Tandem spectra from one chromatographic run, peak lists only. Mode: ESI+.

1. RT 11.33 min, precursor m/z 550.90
353.62;100
354.62;27
173.54;26
233.46;14
81.15;12
121.22;10
83.17;9
95.18;8
173.55;8
279.51;7
149.28;6
245.38;5
93.16;5
109.21;5
550.89;5
97.20;5
261.48;5
522.51;4
469.17;4
473.18;4
339.81;4
407.06;4

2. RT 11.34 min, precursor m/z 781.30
781.30;100
619.09;99
620.09;50
290.50;22
311.57;15
308.53;13
382.64;12
364.61;5
312.57;4
291.50;4
383.64;3
173.54;3
309.53;2
365.61;2
86.81;2
601.06;2
86.81;1
121.22;1
85.11;1
473.78;1
86.92;1

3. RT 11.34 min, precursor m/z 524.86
327.58;100
328.58;29
225.44;19
129.18;17
253.47;15
353.62;13
173.55;13
95.18;9
109.21;5
173.54;5
81.15;5
97.20;4
279.51;3
217.41;3
284.61;3
254.47;3
505.71;3
86.94;2
230.81;2
94.89;2
94.90;2

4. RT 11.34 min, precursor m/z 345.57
125.22;100
203.33;91
97.20;59
185.30;26
189.30;25
153.24;23
135.21;22
107.19;21
171.27;15
157.28;12
83.17;12
204.33;12
81.15;8
345.55;8
173.54;8
67.12;7
209.09;6
69.10;6
146.85;6
281.15;5
146.86;4
188.80;4

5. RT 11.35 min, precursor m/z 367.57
367.57;100
367.61;30
293.57;17
367.70;15
367.65;5
127.24;4
173.54;4
95.18;4
327.40;4
109.21;2
367.53;2
173.55;2
67.12;2
81.15;2
349.58;1
101.16;1
322.25;1
69.14;1
132.17;1
130.85;1
79.90;1
95.09;1

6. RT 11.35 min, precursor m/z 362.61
203.33;100
125.22;50
97.20;22
185.30;19
189.30;17
345.57;16
173.54;16
362.67;15
153.24;11
107.19;11
135.21;10
204.33;10
171.27;7
157.28;7
362.70;7
321.49;6
83.17;5
362.56;5
69.10;2
317.78;2
90.88;2
272.34;2

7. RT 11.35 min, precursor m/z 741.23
741.23;100
579.02;85
580.02;42
313.59;12
248.41;11
340.55;8
266.44;7
509.78;6
741.16;4
473.67;3
322.52;3
314.59;2
249.42;2
146.85;2
578.94;2
173.54;2
289.45;2
146.86;2
560.99;2
205.31;2
97.12;2
305.48;2

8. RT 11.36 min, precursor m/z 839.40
313.58;100
339.63;78
578.09;59
579.10;49
314.59;30
340.63;25
539.82;15
565.86;12
540.83;9
265.52;8
239.47;8
173.54;7
566.87;7
465.71;5
95.18;5
109.21;5
191.19;4
97.20;4
247.49;3
357.65;3
466.72;3
135.25;3

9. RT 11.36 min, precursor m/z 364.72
364.72;100
72.15;59
86.18;15
173.54;4
210.39;4
89.15;3
364.58;3
364.61;3
151.25;2
347.69;2
211.30;2
140.28;2
121.22;2
109.21;1
73.16;1
364.76;1
83.17;1
364.64;1
81.15;1
64.93;1
349.08;1
92.88;1

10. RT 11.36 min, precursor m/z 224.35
114.08;100
142.10;44
224.35;37
93.16;36
165.22;22
155.14;17
160.13;16
132.10;15
121.18;14
183.17;13
98.07;12
79.13;9
57.00;9
91.14;8
58.12;7
73.01;6
156.13;5
60.14;4
201.17;4
138.10;4
119.17;3
178.13;3

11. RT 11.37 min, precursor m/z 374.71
374.71;100
94.16;94
203.33;51
374.68;20
155.26;19
173.54;17
125.22;16
137.23;15
109.21;13
95.18;9
97.20;9
333.53;7
107.19;7
81.15;7
93.16;6
83.17;6
275.47;6
135.21;6
374.74;6
69.10;4
340.32;3
224.04;3

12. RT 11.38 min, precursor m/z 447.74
137.18;100
447.74;28
259.41;22
415.68;18
173.54;14
173.55;10
203.33;6
413.66;6
447.71;6
125.22;6
447.68;6
95.18;5
109.21;5
447.81;5
97.20;5
189.30;4
416.69;4
107.19;3
71.16;3
279.51;3
97.16;3
227.35;3

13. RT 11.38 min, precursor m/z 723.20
723.20;100
173.54;28
248.41;15
496.86;12
495.86;7
723.10;7
183.28;5
507.87;4
497.86;4
525.86;4
480.12;4
249.41;3
180.30;3
188.03;3
691.15;3
160.58;3
560.98;3
157.55;3
584.56;3
395.69;3
123.24;3
107.19;3

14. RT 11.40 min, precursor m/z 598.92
263.50;100
245.47;73
337.61;29
173.54;24
95.18;21
264.50;20
81.15;18
246.47;17
355.64;16
161.29;14
175.32;11
123.24;11
109.21;11
135.25;9
563.84;8
101.16;8
165.33;7
598.94;7
108.03;5
411.47;5
136.98;5
194.80;5

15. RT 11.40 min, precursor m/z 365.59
365.59;100
365.72;16
173.55;14
89.15;7
324.65;5
173.54;5
72.15;5
71.16;4
365.55;4
81.15;4
133.22;4
347.69;3
95.18;3
126.22;3
239.39;3
84.89;3
246.22;2
275.80;2
150.41;2
250.00;2
104.43;2
77.22;2

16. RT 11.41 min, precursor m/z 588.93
327.58;100
391.65;26
328.58;24
553.82;19
235.44;16
263.50;15
173.54;14
245.47;11
217.41;10
355.64;8
392.65;8
109.21;7
373.62;7
253.47;6
95.18;6
337.61;5
111.23;4
264.50;4
554.82;3
256.02;2
371.19;2
584.02;2

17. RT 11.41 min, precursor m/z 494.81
184.26;100
104.21;57
494.81;48
86.18;8
476.79;8
146.85;6
173.55;6
121.22;5
290.52;4
93.90;4
210.53;4
311.57;4
70.30;4
91.79;4
217.55;4
241.64;4
271.36;4
146.86;4
163.31;4
225.35;4
104.60;4
169.93;4

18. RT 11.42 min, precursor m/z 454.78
104.21;100
454.78;39
184.26;16
86.18;8
125.12;5
173.54;4
105.21;3
239.39;2
173.55;1
454.70;1

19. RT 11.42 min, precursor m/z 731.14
533.86;100
245.38;90
227.35;80
363.59;60
534.86;46
173.54;42
731.25;31
515.83;30
189.30;28
125.22;24
137.18;20
97.20;20
364.60;14
309.55;14
171.27;14
479.81;14
173.55;12
246.39;12
83.17;11
516.83;11
235.44;10
345.56;10

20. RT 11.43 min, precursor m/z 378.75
378.75;100
196.40;42
86.18;17
100.21;15
173.54;8
197.40;4
95.18;3
210.39;3
81.15;2
250.33;2
378.60;2
378.64;2
83.17;2
97.20;2
69.14;2
72.15;2
109.21;2
70.00;1

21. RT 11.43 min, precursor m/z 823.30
480.85;100
170.29;48
481.85;47
311.57;39
244.40;19
173.54;13
312.57;11
152.26;6
173.55;5
125.22;4
153.24;4
171.29;4
107.19;3
188.31;3
171.27;3
498.87;3
135.21;3
227.35;3
142.26;3
499.88;2
419.16;2
341.18;2

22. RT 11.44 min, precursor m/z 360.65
360.65;100
360.68;38
173.54;12
95.18;7
360.61;7
125.22;5
360.58;5
319.51;4
149.24;4
163.24;4
320.58;4
138.43;3
138.58;3
310.09;3
68.00;3
129.15;3
121.22;3
154.44;3
140.95;3
213.23;3
258.48;3
64.26;3

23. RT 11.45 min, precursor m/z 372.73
372.74;100
173.54;21
93.13;19
372.69;17
75.10;12
116.17;8
109.21;8
323.46;5
135.21;5
287.45;5
372.62;4
66.17;4
300.55;4
101.16;4
155.26;4
173.53;4
88.23;4
112.86;4
203.33;4
68.85;4
91.59;4
102.93;3

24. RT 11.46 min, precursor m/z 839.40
313.58;100
339.63;76
578.09;64
579.10;51
314.59;31
340.63;25
173.54;17
539.82;15
540.83;9
239.47;8
265.52;8
565.86;8
95.18;8
566.87;6
109.21;6
247.49;5
465.71;4
191.19;4
135.25;4
309.55;4
227.35;4
121.22;3

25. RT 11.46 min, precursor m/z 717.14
455.82;100
313.58;80
217.36;44
456.83;41
717.22;36
314.59;17
125.22;16
97.20;15
239.47;11
173.54;8
95.18;8
682.06;7
173.55;7
539.82;6
443.60;6
331.61;6
218.36;6
83.17;5
143.25;5
85.19;5
555.01;4
107.19;4

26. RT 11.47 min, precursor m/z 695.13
497.84;100
227.35;44
245.38;40
498.85;38
327.58;29
309.55;19
189.30;13
271.50;10
479.81;10
171.27;9
125.22;8
328.58;7
235.44;7
97.20;6
127.24;6
246.38;5
228.36;5
480.82;4
83.17;4
310.55;4
146.85;2
146.86;2

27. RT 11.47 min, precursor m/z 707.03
155.22;100
173.54;59
509.86;22
241.35;16
156.23;13
491.86;12
510.86;10
184.26;8
345.50;8
707.09;8
107.19;7
137.62;7
211.78;7
156.08;6
120.81;6
100.74;6
105.91;6
357.82;6
234.63;5
117.85;5

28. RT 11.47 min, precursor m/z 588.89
327.58;100
391.65;42
328.58;24
235.44;22
263.50;19
173.54;19
217.41;14
245.47;12
553.82;11
392.65;11
355.64;11
109.21;10
95.18;10
173.55;7
121.22;7
554.82;6
123.24;6
81.15;6
337.61;6
281.70;4
212.02;3
191.19;3

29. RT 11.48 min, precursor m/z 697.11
263.50;100
245.47;51
337.61;50
355.64;33
264.50;20
245.38;16
246.47;12
481.83;11
338.61;11
311.57;11
81.15;11
109.21;11
173.54;10
163.22;9
95.18;9
85.11;9
697.16;9
127.16;8
227.35;8
534.94;8
356.64;8
145.19;8

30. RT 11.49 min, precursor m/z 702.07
702.07;100
539.86;25
173.54;19
513.82;13
313.59;10
540.86;9
173.55;8
314.59;7
440.78;6
201.31;5
440.82;5
81.15;5
109.21;3
100.53;3
201.35;3
669.84;3
82.15;3
100.38;3
473.75;3
512.81;2
84.69;2
89.38;2

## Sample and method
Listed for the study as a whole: Synechococcus, environmental samples
Mass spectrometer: Orbitrap ID-X
Study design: Interlaboratory comparison of LC-MS analysis of marine dissolved organic matter and algal extracts. Samples include algal extracts (A), a mixture (M), and dilutions/mixtures thereof, with blanks and QC mixes measured in triplicate in positive mode.
Sample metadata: extract: PPL solid-phase extraction; method: Orbitrap ID-X, positive mode, MS2; material: algal extract
Data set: DOM Interlab-LCMS 2021 - lab13
Keywords: DOM, Interlab study
